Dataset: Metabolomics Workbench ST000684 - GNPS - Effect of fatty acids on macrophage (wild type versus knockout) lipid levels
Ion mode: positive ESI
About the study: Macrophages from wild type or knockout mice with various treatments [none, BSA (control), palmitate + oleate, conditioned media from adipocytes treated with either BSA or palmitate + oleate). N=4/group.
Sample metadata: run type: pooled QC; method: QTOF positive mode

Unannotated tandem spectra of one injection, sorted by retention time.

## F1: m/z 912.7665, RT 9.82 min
| m/z | rel. int. |
|---|---|
| 912.7711 | 100 |
| 895.7401 | 21 |
| 625.5188 | 5 |
| 613.4845 | 5 |
| 603.5358 | 36 |
| 601.5185 | 68 |
| 599.5026 | 3 |
| 577.5170 | 6 |

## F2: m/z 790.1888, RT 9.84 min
| m/z | rel. int. |
|---|---|
| 773.7907 | 8 |
| 605.5546 | 17 |
| 577.5185 | 22 |
| 551.4984 | 100 |
| 549.4880 | 9 |
| 523.4663 | 25 |
| 519.4338 | 9 |
| 517.4169 | 30 |
| 493.4250 | 11 |
| 493.4045 | 8 |

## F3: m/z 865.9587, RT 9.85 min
| m/z | rel. int. |
|---|---|
| 797.6624 | 43 |
| 599.5162 | 34 |
| 580.5254 | 49 |
| 579.5204 | 47 |
| 578.5201 | 68 |
| 577.5151 | 100 |
| 552.5042 | 44 |
| 551.4986 | 65 |
| 521.4565 | 34 |
| 88.1118 | 51 |

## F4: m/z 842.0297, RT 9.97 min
| m/z | rel. int. |
|---|---|
| 825.7011 | 100 |
| 603.5370 | 61 |
| 599.5068 | 62 |
| 597.4818 | 44 |
| 577.5144 | 46 |
| 575.5106 | 88 |
| 547.4675 | 49 |
| 545.4563 | 45 |
| 543.4385 | 68 |
| 521.4537 | 54 |

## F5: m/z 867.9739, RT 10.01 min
| m/z | rel. int. |
|---|---|
| 851.7075 | 21 |
| 623.5002 | 22 |
| 601.5226 | 6 |
| 595.4697 | 20 |
| 573.4868 | 5 |
| 549.4892 | 9 |
| 547.4762 | 7 |
| 523.4718 | 100 |
| 313.2729 | 5 |
| 311.2409 | 7 |

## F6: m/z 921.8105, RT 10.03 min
| m/z | rel. int. |
|---|---|
| 904.7490 | 83 |
| 648.5056 | 31 |
| 624.5067 | 53 |
| 622.4912 | 33 |
| 602.5217 | 58 |
| 601.5192 | 32 |
| 600.5071 | 69 |
| 599.5030 | 38 |
| 576.5066 | 100 |
| 575.5036 | 65 |

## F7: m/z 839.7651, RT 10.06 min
| m/z | rel. int. |
|---|---|
| 792.5645 | 9 |
| 580.5436 | 20 |
| 579.5368 | 20 |
| 558.4492 | 9 |
| 552.5086 | 59 |
| 551.5165 | 20 |
| 551.4904 | 12 |
| 524.4770 | 11 |
| 89.1184 | 18 |
| 88.1127 | 100 |

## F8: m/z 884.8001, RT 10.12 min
| m/z | rel. int. |
|---|---|
| 867.7416 | 56 |
| 849.7336 | 7 |
| 625.5186 | 7 |
| 601.5192 | 15 |
| 599.5026 | 65 |
| 597.4857 | 22 |
| 589.5182 | 42 |
| 587.5020 | 100 |
| 585.4865 | 30 |
| 561.4875 | 6 |

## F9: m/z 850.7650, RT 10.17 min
| m/z | rel. int. |
|---|---|
| 850.7679 | 100 |
| 578.5195 | 5 |
| 577.5054 | 11 |
| 576.4990 | 11 |
| 575.4976 | 7 |
| 553.5066 | 7 |
| 552.4979 | 9 |
| 551.4910 | 10 |
| 550.4830 | 7 |
| 549.4774 | 4 |

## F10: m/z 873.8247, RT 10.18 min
| m/z | rel. int. |
|---|---|
| 856.7468 | 100 |
| 602.5202 | 41 |
| 601.5203 | 42 |
| 600.5061 | 79 |
| 599.5021 | 53 |
| 577.5184 | 30 |
| 576.5051 | 91 |
| 575.5013 | 72 |
| 574.4904 | 45 |
| 573.4873 | 34 |

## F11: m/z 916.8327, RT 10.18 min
| m/z | rel. int. |
|---|---|
| 916.8243 | 100 |
| 899.7750 | 6 |
| 612.6081 | 2 |
| 605.5491 | 26 |
| 603.5326 | 8 |
| 601.5216 | 2 |
| 88.1127 | 18 |

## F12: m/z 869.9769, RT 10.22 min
| m/z | rel. int. |
|---|---|
| 853.7345 | 78 |
| 603.5477 | 41 |
| 599.4952 | 62 |
| 597.4857 | 100 |
| 575.5035 | 48 |
| 573.4892 | 88 |
| 571.4717 | 76 |
| 551.5035 | 66 |
| 549.4932 | 73 |
| 233.1879 | 45 |

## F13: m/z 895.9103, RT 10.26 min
| m/z | rel. int. |
|---|---|
| 879.7537 | 16 |
| 623.5031 | 53 |
| 599.5068 | 7 |
| 597.4899 | 7 |
| 577.5177 | 9 |
| 575.5004 | 14 |
| 551.5036 | 100 |
| 549.4780 | 7 |
| 313.2758 | 7 |
| 88.1131 | 18 |

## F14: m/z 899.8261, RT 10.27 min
| m/z | rel. int. |
|---|---|
| 882.7626 | 100 |
| 864.7539 | 17 |
| 626.5236 | 32 |
| 604.5375 | 52 |
| 603.5356 | 33 |
| 602.5214 | 86 |
| 601.5183 | 62 |
| 600.5060 | 82 |
| 599.5034 | 59 |
| 576.5075 | 25 |

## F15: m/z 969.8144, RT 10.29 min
| m/z | rel. int. |
|---|---|
| 952.7982 | 5 |
| 903.7333 | 11 |
| 578.5245 | 7 |
| 577.5186 | 7 |
| 89.1161 | 10 |
| 88.1128 | 100 |

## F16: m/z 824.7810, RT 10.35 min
| m/z | rel. int. |
|---|---|
| 579.5257 | 52 |
| 578.5201 | 41 |
| 553.5088 | 28 |
| 552.5069 | 20 |
| 551.4947 | 100 |
| 550.4911 | 77 |
| 549.4855 | 23 |
| 525.4770 | 59 |
| 524.4760 | 57 |
| 523.4680 | 24 |

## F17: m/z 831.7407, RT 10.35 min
| m/z | rel. int. |
|---|---|
| 831.7408 | 100 |
| 813.7336 | 6 |
| 813.7052 | 2 |
| 603.5587 | 2 |
| 603.5261 | 3 |
| 577.5175 | 16 |
| 575.5056 | 39 |
| 551.5074 | 33 |
| 549.4896 | 26 |

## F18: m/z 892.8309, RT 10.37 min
| m/z | rel. int. |
|---|---|
| 892.8226 | 100 |
| 889.9568 | 2 |
| 875.6998 | 3 |
| 857.7485 | 2 |
| 857.7093 | 6 |
| 827.6589 | 5 |
| 577.5157 | 9 |
| 576.4987 | 3 |
| 575.3920 | 2 |
| 88.1122 | 12 |

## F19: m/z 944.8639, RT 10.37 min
| m/z | rel. int. |
|---|---|
| 944.8618 | 100 |
| 88.1126 | 54 |

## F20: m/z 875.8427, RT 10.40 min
| m/z | rel. int. |
|---|---|
| 858.7621 | 55 |
| 604.5337 | 27 |
| 603.5369 | 13 |
| 602.5208 | 100 |
| 601.5167 | 67 |
| 578.5196 | 84 |
| 577.5159 | 62 |
| 576.5047 | 89 |
| 575.5010 | 66 |
| 263.2363 | 10 |

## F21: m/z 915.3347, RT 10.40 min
| m/z | rel. int. |
|---|---|
| 915.3333 | 100 |
| 613.8918 | 16 |
| 612.8854 | 40 |
| 611.8795 | 59 |
| 610.8730 | 55 |
| 609.8672 | 6 |
| 59.0628 | 5 |

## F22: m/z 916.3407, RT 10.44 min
| m/z | rel. int. |
|---|---|
| 916.3398 | 100 |
| 614.8903 | 3 |
| 613.8909 | 27 |
| 612.8848 | 60 |
| 611.8781 | 62 |
| 610.8734 | 7 |

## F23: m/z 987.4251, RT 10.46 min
| m/z | rel. int. |
|---|---|
| 987.4254 | 79 |
| 905.7555 | 100 |
| 102.1278 | 5 |
| 88.1129 | 10 |

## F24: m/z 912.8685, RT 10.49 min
| m/z | rel. int. |
|---|---|
| 895.7703 | 26 |
| 894.8641 | 100 |
| 632.6373 | 18 |
| 630.6259 | 9 |
| 625.5179 | 24 |
| 614.6226 | 19 |
| 613.5140 | 23 |
| 591.5342 | 90 |
| 565.5207 | 13 |
| 264.2689 | 15 |

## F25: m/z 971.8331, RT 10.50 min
| m/z | rel. int. |
|---|---|
| 954.8161 | 10 |
| 954.6996 | 7 |
| 905.7855 | 5 |
| 846.5446 | 7 |
| 601.5213 | 5 |
| 577.5218 | 6 |
| 89.1155 | 8 |
| 88.1126 | 100 |

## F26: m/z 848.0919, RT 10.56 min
| m/z | rel. int. |
|---|---|
| 831.7637 | 7 |
| 603.5414 | 16 |
| 577.5201 | 28 |
| 575.5013 | 100 |
| 574.4984 | 6 |
| 551.5031 | 46 |
| 550.4894 | 5 |
| 549.4859 | 50 |
| 548.4807 | 4 |

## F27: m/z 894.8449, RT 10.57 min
| m/z | rel. int. |
|---|---|
| 894.8403 | 100 |
| 891.9176 | 1 |
| 859.7026 | 2 |
| 834.7504 | 1 |
| 829.6715 | 2 |
| 578.5244 | 4 |
| 577.5177 | 3 |
| 552.5082 | 3 |
| 551.5042 | 2 |
| 88.1127 | 13 |

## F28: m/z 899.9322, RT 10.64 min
| m/z | rel. int. |
|---|---|
| 883.8221 | 9 |
| 882.7619 | 33 |
| 603.5345 | 58 |
| 602.5226 | 54 |
| 601.5217 | 100 |
| 600.6005 | 9 |
| 600.5103 | 35 |
| 599.4995 | 30 |
| 579.5341 | 9 |
| 577.5170 | 13 |

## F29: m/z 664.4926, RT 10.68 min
| m/z | rel. int. |
|---|---|
| 647.6568 | 5 |
| 629.5376 | 21 |
| 608.3978 | 15 |
| 607.3707 | 6 |
| 552.3392 | 9 |
| 496.2621 | 10 |
| 369.3522 | 100 |

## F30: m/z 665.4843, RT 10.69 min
| m/z | rel. int. |
|---|---|
| 630.5453 | 6 |
| 370.3551 | 28 |
| 369.3514 | 100 |

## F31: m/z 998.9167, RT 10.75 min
| m/z | rel. int. |
|---|---|
| 998.9047 | 100 |
| 982.7278 | 5 |
| 981.9127 | 2 |
| 981.8459 | 12 |
| 981.7925 | 2 |
| 980.9561 | 2 |
| 883.7987 | 2 |
| 883.7599 | 2 |
| 603.5223 | 2 |
| 88.1125 | 9 |

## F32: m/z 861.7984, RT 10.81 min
| m/z | rel. int. |
|---|---|
| 861.7890 | 100 |
| 607.5581 | 4 |
| 605.5484 | 33 |
| 588.5406 | 11 |
| 587.5330 | 5 |
| 579.5353 | 39 |
| 577.5179 | 33 |
| 564.5395 | 13 |
| 563.5349 | 6 |
| 562.5219 | 4 |

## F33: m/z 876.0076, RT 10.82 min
| m/z | rel. int. |
|---|---|
| 858.7656 | 10 |
| 604.5361 | 6 |
| 603.5325 | 52 |
| 602.5198 | 54 |
| 601.5188 | 19 |
| 579.5289 | 6 |
| 578.5203 | 46 |
| 577.5184 | 100 |
| 576.5076 | 49 |
| 575.4987 | 32 |

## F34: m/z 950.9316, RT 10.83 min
| m/z | rel. int. |
|---|---|
| 605.5524 | 6 |
| 102.1277 | 100 |
| 88.1129 | 22 |

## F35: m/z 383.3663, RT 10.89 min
| m/z | rel. int. |
|---|---|
| 383.3686 | 100 |
| 365.3112 | 10 |
| 301.1419 | 77 |
| 247.2409 | 6 |
| 215.1809 | 10 |
| 203.1812 | 8 |
| 161.1295 | 11 |
| 147.1151 | 9 |
| 133.0952 | 6 |
| 102.1263 | 10 |

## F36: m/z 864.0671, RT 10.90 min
| m/z | rel. int. |
|---|---|
| 846.8008 | 24 |
| 604.5301 | 4 |
| 591.5514 | 17 |
| 590.5583 | 99 |
| 589.5534 | 47 |
| 578.5234 | 23 |
| 577.5211 | 14 |
| 565.5405 | 13 |
| 564.5416 | 100 |
| 563.5380 | 54 |

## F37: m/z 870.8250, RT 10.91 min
| m/z | rel. int. |
|---|---|
| 870.8274 | 100 |
| 601.5129 | 7 |
| 583.5438 | 25 |
| 582.5417 | 37 |
| 581.5399 | 27 |
| 580.5397 | 8 |
| 579.5341 | 6 |

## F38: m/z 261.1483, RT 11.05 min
| m/z | rel. int. |
|---|---|
| 242.9633 | 5 |
| 226.1911 | 16 |
| 201.0281 | 10 |
| 174.1070 | 23 |
| 160.0347 | 34 |
| 159.9688 | 18 |
| 141.0032 | 54 |
| 140.9722 | 17 |
| 99.9818 | 23 |
| 98.9761 | 100 |

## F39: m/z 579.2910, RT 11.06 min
| m/z | rel. int. |
|---|---|
| 579.2933 | 16 |
| 301.1410 | 100 |

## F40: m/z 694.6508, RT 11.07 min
| m/z | rel. int. |
|---|---|
| 694.6503 | 15 |
| 579.5325 | 100 |
| 369.3489 | 41 |

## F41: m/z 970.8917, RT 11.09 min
| m/z | rel. int. |
|---|---|
| 953.8576 | 29 |
| 845.5550 | 20 |
| 675.6261 | 26 |
| 673.6170 | 100 |
| 671.5933 | 91 |
| 670.5566 | 13 |
| 649.6071 | 20 |
| 603.5544 | 14 |
| 601.5243 | 58 |
| 599.5121 | 40 |

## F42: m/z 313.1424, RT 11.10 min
| m/z | rel. int. |
|---|---|
| 313.1449 | 41 |
| 296.1970 | 5 |
| 281.2495 | 5 |
| 239.0759 | 5 |
| 205.0869 | 29 |
| 149.0213 | 100 |
| 91.0550 | 58 |

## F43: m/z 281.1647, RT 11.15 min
| m/z | rel. int. |
|---|---|
| 281.1646 | 23 |
| 207.0901 | 18 |
| 206.0894 | 7 |
| 205.0870 | 4 |
| 151.0276 | 100 |
| 150.0260 | 83 |
| 149.0223 | 58 |
| 121.0275 | 5 |

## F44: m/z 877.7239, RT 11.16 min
| m/z | rel. int. |
|---|---|
| 604.5374 | 64 |
| 603.5342 | 29 |
| 580.5358 | 6 |
| 578.5215 | 100 |
| 577.5187 | 51 |
| 576.5081 | 6 |

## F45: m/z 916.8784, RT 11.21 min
| m/z | rel. int. |
|---|---|
| 899.8489 | 41 |
| 671.6308 | 11 |
| 645.6216 | 27 |
| 643.5993 | 79 |
| 631.5580 | 4 |
| 619.6000 | 100 |
| 617.5845 | 93 |
| 612.8859 | 9 |
| 601.5107 | 12 |
| 575.5105 | 10 |

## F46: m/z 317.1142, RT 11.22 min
| m/z | rel. int. |
|---|---|
| 317.1136 | 100 |
| 300.2657 | 7 |
| 300.2241 | 3 |
| 300.1483 | 7 |
| 299.1526 | 5 |
| 256.9707 | 11 |
| 238.8595 | 6 |
| 102.1287 | 2 |
| 102.0955 | 9 |
| 88.1132 | 7 |

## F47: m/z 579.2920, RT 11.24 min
| m/z | rel. int. |
|---|---|
| 579.2949 | 17 |
| 301.1406 | 100 |

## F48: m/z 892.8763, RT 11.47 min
| m/z | rel. int. |
|---|---|
| 875.8466 | 27 |
| 857.7107 | 46 |
| 827.6630 | 40 |
| 647.6368 | 17 |
| 621.6183 | 15 |
| 619.6027 | 100 |
| 593.5866 | 98 |
| 591.5708 | 32 |
| 577.5208 | 15 |
| 575.3791 | 13 |

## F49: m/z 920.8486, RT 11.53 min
| m/z | rel. int. |
|---|---|
| 920.8441 | 100 |
| 649.5975 | 4 |
| 647.5801 | 7 |
| 623.5772 | 80 |
| 369.3505 | 12 |

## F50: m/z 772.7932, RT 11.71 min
| m/z | rel. int. |
|---|---|
| 772.7941 | 100 |
| 755.7655 | 55 |
| 712.9178 | 2 |
| 571.6060 | 3 |
| 492.5525 | 3 |
| 475.5260 | 31 |
| 413.2662 | 5 |
| 298.2711 | 2 |
| 279.2324 | 3 |

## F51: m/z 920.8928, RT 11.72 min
| m/z | rel. int. |
|---|---|
| 920.8958 | 100 |
| 903.8693 | 18 |
| 675.6618 | 5 |
| 649.6509 | 6 |
| 647.6344 | 94 |
| 621.6180 | 60 |
| 619.6020 | 7 |
| 577.5162 | 13 |
| 369.3542 | 6 |

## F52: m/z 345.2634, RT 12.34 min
| m/z | rel. int. |
|---|---|
| 328.0799 | 20 |
| 327.2478 | 6 |
| 309.2418 | 8 |
| 285.1671 | 100 |
| 277.2154 | 4 |
| 262.9796 | 13 |
| 229.1039 | 12 |
| 181.0130 | 9 |
| 155.0311 | 10 |
